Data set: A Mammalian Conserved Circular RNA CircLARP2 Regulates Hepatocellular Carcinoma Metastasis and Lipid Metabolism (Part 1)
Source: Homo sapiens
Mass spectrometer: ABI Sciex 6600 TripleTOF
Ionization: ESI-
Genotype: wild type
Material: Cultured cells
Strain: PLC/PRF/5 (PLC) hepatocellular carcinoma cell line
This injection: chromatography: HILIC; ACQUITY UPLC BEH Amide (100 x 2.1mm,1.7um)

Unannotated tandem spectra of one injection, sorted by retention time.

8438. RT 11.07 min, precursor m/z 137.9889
41.0013 3
41.9989 25
45.9924 52
58.0281 5
61.9886 21
65.9976 6
77.9646 9
79.9561 16
91.0193 7
92.0262 21
95.9740 5
96.9594 7
108.0240 100
111.9348 22

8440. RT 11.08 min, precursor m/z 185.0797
41.0049 50
41.9979 50
56.9955 79
57.0337 50
59.0116 50
61.9875 79
89.0289 50
90.0073 50
95.0484 50
109.9354 100
121.0245 50
125.9017 50
135.9486 79
139.1124 50

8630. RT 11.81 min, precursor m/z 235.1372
59.0126 19
61.9874 24
76.9702 15
79.9548 9
79.9623 15
94.9798 9
136.0484 24
163.0360 15
164.0459 15
198.8989 96
207.1310 19
216.9082 100
220.1486 24
235.1374 19

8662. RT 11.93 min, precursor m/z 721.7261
61.9874 24
146.9697 100
231.9401 86
231.9486 48
289.9005 24
316.9147 24
316.9398 24
349.8391 24
349.8601 38
349.8811 38
365.9013 38
374.8602 24
376.8652 24
434.8387 24
